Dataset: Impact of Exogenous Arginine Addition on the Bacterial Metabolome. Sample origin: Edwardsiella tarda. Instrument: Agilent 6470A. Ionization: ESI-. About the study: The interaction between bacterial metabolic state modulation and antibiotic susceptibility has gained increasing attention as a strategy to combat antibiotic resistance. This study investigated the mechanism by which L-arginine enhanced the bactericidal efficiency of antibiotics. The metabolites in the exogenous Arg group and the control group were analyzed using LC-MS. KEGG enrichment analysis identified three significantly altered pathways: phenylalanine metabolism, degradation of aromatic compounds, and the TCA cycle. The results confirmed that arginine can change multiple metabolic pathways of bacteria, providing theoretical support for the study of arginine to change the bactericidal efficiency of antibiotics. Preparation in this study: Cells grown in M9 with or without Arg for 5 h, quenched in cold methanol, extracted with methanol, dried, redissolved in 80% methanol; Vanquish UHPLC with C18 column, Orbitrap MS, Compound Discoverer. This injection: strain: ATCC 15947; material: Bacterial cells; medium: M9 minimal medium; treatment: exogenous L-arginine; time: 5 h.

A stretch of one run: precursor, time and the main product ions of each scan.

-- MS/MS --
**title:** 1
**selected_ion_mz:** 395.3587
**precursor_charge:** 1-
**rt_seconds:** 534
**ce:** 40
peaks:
78.9578:2;
110.9840:2;
167.0103:1;
185.0211:2;
227.2016:100;
227.2561:1;
228.2046:5

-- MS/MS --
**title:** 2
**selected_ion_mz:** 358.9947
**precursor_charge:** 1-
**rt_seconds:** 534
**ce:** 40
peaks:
254.9842:38;
309.0691:28;
338.9889:36;
358.9990:100

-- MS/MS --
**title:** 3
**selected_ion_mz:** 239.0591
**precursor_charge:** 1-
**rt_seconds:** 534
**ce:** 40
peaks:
74.9896:10;
87.8837:6;
88.0299:6;
95.0051:5;
102.9556:77;
112.9844:8;
136.8461:6;
161.0984:7;
179.9885:8;
190.9913:8;
199.0019:7;
218.9863:9;
223.0275:100

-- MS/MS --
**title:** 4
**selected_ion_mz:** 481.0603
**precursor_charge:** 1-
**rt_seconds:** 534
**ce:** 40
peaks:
78.9578:5;
152.9947:11;
218.1695:3;
227.0321:2;
245.0434:1;
253.1533:1;
253.2172:100;
254.2200:1

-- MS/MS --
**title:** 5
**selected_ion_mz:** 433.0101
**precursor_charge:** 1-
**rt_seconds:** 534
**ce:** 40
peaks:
218.2650:100;
264.9924:11;
288.9902:10;
412.9953:12

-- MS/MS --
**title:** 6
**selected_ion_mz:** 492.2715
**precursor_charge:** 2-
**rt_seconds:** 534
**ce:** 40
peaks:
78.9306:10;
78.9577:14;
152.9940:12;
219.6967:21;
219.7231:41;
227.2018:100;
227.2260:15;
253.2182:42;
267.2331:17;
291.5876:9;
295.2631:16;
424.2461:59;
492.2715:20;
634.7879:9

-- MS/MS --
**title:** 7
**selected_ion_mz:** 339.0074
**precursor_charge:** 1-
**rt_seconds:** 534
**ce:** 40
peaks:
166.1556:61;
186.9977:74;
224.7920:67;
224.8139:100;
278.7219:72;
278.9861:81;
290.9887:71;
298.9931:84

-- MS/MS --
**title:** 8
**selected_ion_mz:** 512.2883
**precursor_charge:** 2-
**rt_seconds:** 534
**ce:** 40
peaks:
78.9577:19;
96.9686:3;
152.9947:49;
218.5589:13;
253.2170:41;
254.2209:3;
267.2327:100;
268.2358:7;
317.8771:2;
387.1753:2;
512.2881:30;
603.3443:5;
757.3495:11;
771.3599:3

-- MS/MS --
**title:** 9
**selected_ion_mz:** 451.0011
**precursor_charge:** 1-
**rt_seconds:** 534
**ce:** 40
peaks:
50.0290:1;
78.9578:15;
140.0106:4;
152.9952:2;
196.0371:8;
214.0482:2;
221.2521:1;
227.2013:1;
253.2171:100;
254.2205:17

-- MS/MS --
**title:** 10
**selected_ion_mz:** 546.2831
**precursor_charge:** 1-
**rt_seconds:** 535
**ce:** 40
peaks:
65.0748:9;
65.9307:9;
78.9577:27;
107.9762:9;
143.0857:10;
152.9947:40;
206.9868:10;
217.7846:34;
217.8112:100;
253.2174:100;
292.0581:22;
546.2820:47

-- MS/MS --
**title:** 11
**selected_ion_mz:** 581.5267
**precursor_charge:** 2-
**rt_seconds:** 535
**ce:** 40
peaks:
85.0286:6;
129.0185:9;
152.9947:100;
153.9986:12;
227.2014:10;
253.2179:12;
254.2216:16;
267.2327:13;
268.2367:24;
303.4449:6;
407.2188:9;
408.2233:26;
451.2690:11;
640.4756:6

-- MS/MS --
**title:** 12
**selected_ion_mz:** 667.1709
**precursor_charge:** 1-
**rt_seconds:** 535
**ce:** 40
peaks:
81.0517:12;
112.9841:38;
227.2012:100;
247.0210:14;
341.0741:15;
439.3323:13;
463.2108:33
